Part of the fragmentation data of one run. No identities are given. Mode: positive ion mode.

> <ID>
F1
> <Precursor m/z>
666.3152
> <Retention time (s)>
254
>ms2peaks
86.0693|26
136.0533|29
146.0388|100
193.0791|42
198.1315|56
203.0641|89
219.0605|41
236.0928|47
264.0894|34
293.1168|67
338.1398|24
371.1892|48
384.1471|27
428.2114|40

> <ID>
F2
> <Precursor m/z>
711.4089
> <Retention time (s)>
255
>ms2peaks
162.0713|12
177.0722|41
194.1003|17
223.1176|12
291.1222|22
293.1996|92
294.2030|17
323.1494|13
341.1615|29
353.2210|21
367.2363|12
383.1738|22
383.2324|100
384.2359|16

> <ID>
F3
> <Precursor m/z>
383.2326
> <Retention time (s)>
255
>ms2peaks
114.0309|7
222.1691|5
240.1806|13
254.1989|8
258.1916|5
293.1986|7
333.1937|12
338.2944|7
365.2210|75
366.2240|21
366.2916|48
367.2965|8
381.2155|8
383.2329|100

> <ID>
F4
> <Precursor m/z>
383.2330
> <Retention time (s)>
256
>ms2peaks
110.0460|3
126.0674|3
222.1678|4
240.1818|13
258.1944|7
293.2015|3
315.1819|4
333.1926|16
338.2959|3
365.2207|82
366.2250|16
366.2919|22
367.2918|5
383.2322|100

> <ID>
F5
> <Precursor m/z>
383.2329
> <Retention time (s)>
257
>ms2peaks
110.0470|3
112.0884|3
240.1816|10
258.1917|8
315.1845|3
333.1940|14
334.1964|5
338.2940|6
365.2216|83
366.2239|15
366.2935|15
367.2972|4
381.2159|3
383.2332|100

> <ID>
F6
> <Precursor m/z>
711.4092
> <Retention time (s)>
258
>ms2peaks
162.0715|13
177.0723|52
194.1001|17
223.1165|13
254.1264|7
275.1895|9
291.1216|27
293.1998|100
294.2030|18
323.1499|16
341.1614|23
367.2393|8
383.1740|21
383.2346|11

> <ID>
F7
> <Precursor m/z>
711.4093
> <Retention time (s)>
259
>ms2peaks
162.0714|12
177.0722|50
178.0744|6
194.0995|16
223.1170|12
254.1249|6
275.1883|6
291.1226|26
292.1259|5
293.1994|100
294.2024|20
323.1501|14
341.1619|21
383.1732|20

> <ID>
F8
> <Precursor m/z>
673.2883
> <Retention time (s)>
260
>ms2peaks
120.0576|23
146.0372|15
185.0759|11
232.1198|13
236.0928|11
265.0742|11
275.1887|11
282.0991|27
293.1989|100
294.2027|22
323.1322|11
357.1360|14
367.2381|20
396.3051|10

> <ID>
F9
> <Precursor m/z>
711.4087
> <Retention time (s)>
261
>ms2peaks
162.0716|15
177.0722|75
178.0761|8
194.1002|22
223.1180|15
254.1246|7
275.1880|9
291.1227|33
292.1255|6
293.1995|100
294.2031|20
323.1494|19
341.1608|10
383.1734|24

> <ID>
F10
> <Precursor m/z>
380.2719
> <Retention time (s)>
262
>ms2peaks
70.0361|2
208.1533|2
226.1650|3
236.1495|3
254.1615|84
255.1650|13
256.1675|1
293.1994|1
362.2603|1
380.2720|100

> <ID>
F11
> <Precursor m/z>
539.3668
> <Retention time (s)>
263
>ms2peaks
116.0473|26
163.0914|6
184.0550|12
223.1175|21
229.1397|42
230.1427|6
252.1823|9
275.1880|16
293.1999|100
294.2027|18
396.3031|28
397.3101|6
496.3202|6
539.3662|8

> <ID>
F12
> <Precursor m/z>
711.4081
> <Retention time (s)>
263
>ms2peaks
162.0715|17
177.0719|43
194.1003|24
223.1184|9
275.1893|8
291.1222|14
293.1993|100
294.2039|16
323.1538|12
335.2073|7
369.1542|8
381.2147|7
383.1750|13
401.1852|10

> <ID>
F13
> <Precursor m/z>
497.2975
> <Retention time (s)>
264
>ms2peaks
95.0229|18
130.0423|30
132.0578|29
146.0383|21
149.0752|16
163.0913|18
184.0552|19
188.0521|64
223.1176|41
275.1878|26
293.1991|100
294.2025|26
469.3009|20
497.2931|32

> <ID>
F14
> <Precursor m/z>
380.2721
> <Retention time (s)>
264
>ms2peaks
140.0852|21
166.1020|9
196.1894|9
223.1189|8
236.1845|17
254.1619|79
254.1973|29
255.1645|13
293.1984|14
296.2116|9
352.3109|27
362.2973|11
378.3116|17
380.2724|100

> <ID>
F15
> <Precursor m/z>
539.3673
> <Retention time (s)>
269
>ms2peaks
163.0921|7
184.0563|10
223.1169|21
224.1214|5
229.1394|28
254.1609|17
275.1883|15
293.1993|100
294.2045|17
380.2723|38
381.2769|10
396.3057|6
496.3144|5
539.3680|13

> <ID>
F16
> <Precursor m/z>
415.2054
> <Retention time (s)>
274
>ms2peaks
86.0332|6
105.0456|5
107.0611|8
114.0312|11
119.0617|100
120.0638|8
131.0593|51
132.0431|5
135.0576|15
149.0746|6
184.0553|21
290.1989|9
381.3051|8
399.3173|6

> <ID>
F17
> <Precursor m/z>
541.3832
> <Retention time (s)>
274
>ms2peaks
149.0758|4
163.0918|5
223.1184|21
231.1555|5
238.1665|12
256.1771|11
275.1880|15
293.1993|100
294.2031|19
382.2884|15
383.2912|6
396.3027|10
496.3175|5
541.3818|9

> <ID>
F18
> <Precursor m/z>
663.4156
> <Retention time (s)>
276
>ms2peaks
229.0599|5
247.0715|7
269.0935|9
273.0883|5
285.0889|8
287.1039|7
335.2095|72
336.2130|15
351.2046|100
352.2083|21
369.1869|72
370.1900|15
387.1984|19
663.4150|19

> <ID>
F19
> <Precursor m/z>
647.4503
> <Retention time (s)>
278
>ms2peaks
335.2098|100
336.2135|20
337.2254|37
338.2290|5

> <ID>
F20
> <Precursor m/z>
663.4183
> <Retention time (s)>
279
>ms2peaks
230.0802|9
232.0782|8
269.0930|8
335.2090|38
336.2137|9
337.2260|44
351.2052|100
352.2085|19
353.1915|29
369.1869|40
370.1913|10
371.2023|43
387.1976|12
663.4165|11

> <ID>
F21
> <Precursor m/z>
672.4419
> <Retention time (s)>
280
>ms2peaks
139.0107|32
141.0264|43
183.0639|65
185.0187|32
202.0851|27
246.0764|29
357.1922|32
393.3084|30
515.3425|32
533.3548|100
534.3578|37
551.3654|72
552.3668|27
562.3831|34

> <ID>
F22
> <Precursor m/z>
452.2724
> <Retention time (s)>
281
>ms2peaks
95.0597|3
97.0751|3
135.0945|5
154.9891|4
237.2084|4
280.2519|15
281.2541|3
292.1577|5
293.2006|7
311.2472|100
312.2504|21
313.2515|4
449.3330|14
450.3353|8

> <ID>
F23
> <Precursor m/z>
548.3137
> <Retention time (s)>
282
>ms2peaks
118.0617|14
143.0057|54
168.0380|18
184.0549|24
201.0763|11
277.2048|12
293.1994|34
294.2003|11
445.2462|23
471.2871|32
486.3111|99
487.3152|41
504.3221|100
505.3256|33

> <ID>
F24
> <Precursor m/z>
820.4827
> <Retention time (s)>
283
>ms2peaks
143.0059|5
184.0717|23
201.0753|5
202.0835|51
203.0865|5
246.0762|100
247.0790|12
248.0727|4
293.2007|5
377.3131|5
758.4802|18
759.4825|11
776.4901|26
777.4924|13

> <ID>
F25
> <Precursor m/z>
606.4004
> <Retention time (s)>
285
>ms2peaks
292.2161|4
293.2018|5
337.2256|6
390.2573|7
408.3212|4
426.3280|4
444.3423|100
445.3460|32
446.3480|4
486.3522|13
487.3619|4
603.4424|4
604.4528|8
606.3986|46

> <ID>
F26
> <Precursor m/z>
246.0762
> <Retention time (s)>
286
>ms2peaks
100.0503|5
102.0660|11
114.0000|9
115.0072|17
118.0631|8
124.9930|6
136.9951|10
138.0030|15
143.0058|29
168.0383|9
169.0472|100
170.0502|7
184.0718|41
202.0830|6

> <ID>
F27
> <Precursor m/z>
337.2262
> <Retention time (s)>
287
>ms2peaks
99.0534|4
110.0354|6
125.0368|4
135.0587|3
135.0953|3
152.0519|5
208.1172|11
222.1333|100
223.1358|12
240.1450|9
319.2162|26
320.2145|12
335.2089|9
337.2278|33

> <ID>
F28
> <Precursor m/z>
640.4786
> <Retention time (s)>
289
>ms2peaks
277.2032|11
293.2001|49
294.2034|8
294.2314|10
295.2159|19
310.2261|8
312.2428|100
313.2459|25
330.2539|87
331.2574|19
604.4559|7
622.4675|16
623.4705|8
640.4791|55

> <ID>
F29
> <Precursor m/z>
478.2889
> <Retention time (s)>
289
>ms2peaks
81.0419|3
95.0596|6
109.0763|5
121.0780|3
123.0936|3
135.0950|3
154.9902|4
173.0018|4
263.2234|4
306.2685|17
307.2716|5
337.2643|100
338.2681|26
339.2697|3

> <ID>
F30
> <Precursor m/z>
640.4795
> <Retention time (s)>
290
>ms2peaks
228.1443|11
293.2001|38
294.2037|7
295.2159|8
310.2276|8
312.2431|57
313.2462|10
315.1828|37
328.2394|9
330.2540|26
333.1938|100
334.1969|13
622.4656|10
640.4774|25

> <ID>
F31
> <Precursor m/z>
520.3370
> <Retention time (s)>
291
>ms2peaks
86.0695|4
104.0818|22
105.0847|1
124.9768|5
166.0437|1
184.0552|100
185.0585|6
258.0964|2
337.2647|3
502.3259|5
503.3289|1
520.3367|17

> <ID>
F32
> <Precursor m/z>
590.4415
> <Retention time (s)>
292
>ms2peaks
103.0135|2
162.0926|100
163.0952|10
184.0543|2
223.1161|2
275.1873|2
293.2001|11
294.2025|2
396.2984|1
409.3043|2
588.4144|3
588.4540|2
590.4394|16

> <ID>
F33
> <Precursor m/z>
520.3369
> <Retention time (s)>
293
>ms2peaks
86.0696|3
104.0816|23
124.9774|7
166.0433|1
184.0552|100
185.0581|6
186.0596|1
258.0952|2
293.2007|2
313.2638|4
337.2662|2
433.2278|5
502.3265|4
520.3365|13

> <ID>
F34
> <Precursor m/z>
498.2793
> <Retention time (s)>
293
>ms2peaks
88.0123|5
98.9592|7
106.0251|3
109.0763|2
123.0935|2
154.9897|17
173.0016|9
239.2234|4
313.2634|100
314.2667|20
326.2589|13
393.2349|3
439.2772|4
495.3046|4

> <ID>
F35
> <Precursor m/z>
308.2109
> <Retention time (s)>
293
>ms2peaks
71.0565|2
80.0218|3
99.0552|2
122.0371|4
164.0871|20
165.0908|2
174.1090|2
178.1039|6
192.1206|100
193.1240|14
210.1319|2
262.2032|2
290.1996|5
293.1997|3

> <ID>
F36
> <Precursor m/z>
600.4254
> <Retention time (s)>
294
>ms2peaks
112.0626|1
184.0551|1
291.1816|6
292.1833|1
293.1992|2
330.1946|3
331.1966|1
333.1928|1
582.4124|1
598.4027|1
600.4253|100

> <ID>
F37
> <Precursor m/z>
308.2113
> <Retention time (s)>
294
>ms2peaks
80.0216|5
81.0423|3
99.0548|5
107.0614|2
121.0767|2
122.0367|5
164.0872|32
165.0909|4
174.1089|2
178.1034|6
192.1208|100
193.1239|11
262.2034|3
290.1989|6

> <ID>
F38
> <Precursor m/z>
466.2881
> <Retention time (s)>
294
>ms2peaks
98.9580|4
109.0769|5
121.0772|4
184.0543|5
293.1988|4
294.2678|16
325.2633|100
326.2669|24
334.1701|12
335.1728|4
388.3142|4
420.2778|4
420.3421|7
466.2884|12

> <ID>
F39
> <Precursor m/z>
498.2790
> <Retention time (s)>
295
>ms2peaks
86.0695|4
124.9767|6
143.0047|4
154.9892|4
161.1120|3
184.0550|100
185.0570|7
202.0811|3
293.2011|10
313.2627|23
314.2682|6
326.2600|4
480.3658|4
496.3345|4

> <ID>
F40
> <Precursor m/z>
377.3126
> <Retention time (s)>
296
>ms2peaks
95.0593|4
107.0606|6
142.0567|7
149.1118|13
155.0642|5
157.0808|100
158.0843|13
159.0968|61
160.1001|8
171.0975|11
197.1152|6
251.1648|4
253.1803|4
377.3127|71

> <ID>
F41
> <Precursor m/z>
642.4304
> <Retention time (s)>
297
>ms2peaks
127.0093|10
185.0799|7
186.0878|47
187.0899|5
230.0807|100
231.0831|11
232.0783|5
293.2002|5
331.1782|10
333.1939|19
334.1976|4
335.2096|5
598.4403|10
599.4442|4

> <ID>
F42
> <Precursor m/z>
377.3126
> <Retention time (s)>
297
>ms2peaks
93.0435|5
107.0607|8
121.0773|4
135.0952|5
142.0561|8
149.1113|12
157.0809|100
158.0847|12
159.0966|58
160.1005|7
171.0972|9
197.1151|6
293.2013|4
377.3124|62

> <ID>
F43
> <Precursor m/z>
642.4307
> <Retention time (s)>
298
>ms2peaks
127.0095|1
186.0879|6
230.0805|10
244.0973|1
293.2002|4
330.1859|1
331.1780|6
333.1940|100
334.1976|19
335.2075|9
339.2806|1
351.2067|2
377.3120|2
640.4781|2

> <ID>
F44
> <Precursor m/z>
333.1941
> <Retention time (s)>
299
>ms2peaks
81.0433|9
124.0555|10
143.0083|9
147.0955|12
169.0445|10
175.0722|11
194.1386|18
220.1158|25
235.1160|39
236.1208|9
291.1004|9
317.1680|17
331.1804|21
333.1957|100

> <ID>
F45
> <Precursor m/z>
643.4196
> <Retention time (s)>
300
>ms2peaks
186.0878|5
195.1202|2
230.0804|10
235.1156|24
236.1187|2
277.2049|3
293.1986|6
295.2151|2
331.1783|5
333.1942|31
334.1973|6
335.2098|100
336.2137|11
622.4691|2

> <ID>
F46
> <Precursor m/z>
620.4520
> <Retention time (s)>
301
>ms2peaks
171.0820|1
223.1169|1
275.1872|1
292.2156|12
293.2005|9
294.2031|1
310.2272|100
311.2305|20
312.2410|10
477.9857|2
540.0026|5
558.0145|2
604.4569|3
620.4517|10

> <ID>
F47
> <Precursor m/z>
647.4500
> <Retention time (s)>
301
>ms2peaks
235.1151|18
293.1990|14
301.2032|10
319.2143|64
320.2175|15
333.1934|22
335.2097|100
336.2117|19
349.1876|21
353.1920|7
367.1698|12
644.4514|11
645.3606|21
645.4576|8

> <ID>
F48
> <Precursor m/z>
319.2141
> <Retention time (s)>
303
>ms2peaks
110.9516|29
123.0569|29
135.0581|24
146.9754|19
149.0748|11
149.1125|9
169.0795|10
176.0165|9
179.1250|80
265.1677|18
271.1926|15
301.2016|46
317.1666|78
319.2123|100

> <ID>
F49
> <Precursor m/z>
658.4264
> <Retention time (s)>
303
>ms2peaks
118.0625|6
143.0056|10
184.0720|48
201.0761|18
202.0839|97
203.0858|8
246.0764|100
247.0792|11
293.2006|5
377.3142|9
596.4237|31
597.4265|14
614.4347|45
615.4389|17

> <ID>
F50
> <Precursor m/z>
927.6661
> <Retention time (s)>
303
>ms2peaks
317.1690|32
318.1716|7
335.1803|100
336.1834|20
341.1976|6
353.1916|86
354.1955|17
371.2026|13
595.4030|49
596.4064|20
613.4145|29
614.4185|11
631.4244|31
632.4286|12

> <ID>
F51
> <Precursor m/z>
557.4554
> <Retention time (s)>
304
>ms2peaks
95.0595|9
109.0770|7
119.0616|12
133.0788|7
147.0955|7
161.1125|9
175.1288|10
187.1306|7
279.2180|7
317.2380|8
521.4329|12
539.4451|11
540.4471|7
557.4553|100

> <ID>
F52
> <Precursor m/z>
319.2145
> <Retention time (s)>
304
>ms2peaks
109.0399|22
109.0763|5
121.0777|5
123.0570|54
135.0593|8
137.0737|6
145.0787|5
149.0728|4
179.1246|100
180.1275|7
265.1666|49
266.1678|9
303.2231|8
319.2168|10

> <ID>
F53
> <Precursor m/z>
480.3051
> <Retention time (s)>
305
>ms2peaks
81.0414|2
98.9586|2
135.0940|3
154.9898|4
184.0554|4
265.2393|3
293.1991|2
308.2841|13
309.2862|5
339.2799|100
340.2843|25
341.2859|4
380.1765|6
478.3292|3

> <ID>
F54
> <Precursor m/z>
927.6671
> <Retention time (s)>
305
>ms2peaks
184.0556|8
293.1998|36
294.2043|10
337.2660|6
339.2748|6
353.1885|6
444.3418|100
445.3452|32
446.3535|12
473.1929|10
480.3056|10
629.3650|8
631.3854|13
632.3804|9

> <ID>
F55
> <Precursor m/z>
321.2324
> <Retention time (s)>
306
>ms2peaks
95.0596|4
109.0401|8
119.0616|2
123.0572|42
124.0608|4
135.0583|7
137.0741|3
179.1245|100
180.1279|12
193.1411|3
265.1671|30
266.1703|5
303.2208|4
321.2319|36

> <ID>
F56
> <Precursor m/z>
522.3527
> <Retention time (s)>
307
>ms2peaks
86.0692|5
104.0819|26
105.0848|1
124.9762|5
184.0552|100
185.0587|6
258.0968|2
339.2800|5
433.2867|5
434.2915|1
471.3897|2
504.3431|5
505.3436|2
522.3525|17

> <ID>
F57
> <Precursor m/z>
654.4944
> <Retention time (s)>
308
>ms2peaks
128.0841|14
169.1030|10
223.1173|13
293.2000|100
294.2034|17
295.2143|19
312.2427|36
317.1981|16
343.2150|13
344.2700|96
345.2741|24
361.2266|11
636.4825|18
654.4939|59

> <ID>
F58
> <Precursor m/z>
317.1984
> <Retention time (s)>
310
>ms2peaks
95.0591|3
107.0608|3
110.9515|2
111.0553|2
119.0624|4
121.0767|2
135.0939|2
147.0584|2
151.0924|4
159.0956|2
179.1235|4
251.0775|2
315.1577|2
317.1976|100

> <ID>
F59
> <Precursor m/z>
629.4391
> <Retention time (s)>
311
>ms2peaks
293.2003|1
317.1984|100
318.2018|19
319.2060|2
333.1649|6
335.2098|79
336.2132|15
337.2172|3
339.1824|6
351.1761|14
352.1784|3
369.1868|19
370.1898|4
627.3903|5

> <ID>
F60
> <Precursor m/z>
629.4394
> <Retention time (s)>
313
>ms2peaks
293.2000|1
317.1986|100
318.2015|19
319.2060|2
333.1927|7
334.1971|1
335.2096|31
336.2123|5
339.1818|2
351.1749|4
369.1877|5
627.3908|1

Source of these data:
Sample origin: Ramariopsis kunzei
Instrument: impact HD
Run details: material: mushroom fruiting body tissue; extract: methanol; setting: wild collected, mushroom festival, rural
Data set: Mount Pisgah Mushrooms 2019 Samples
Accession: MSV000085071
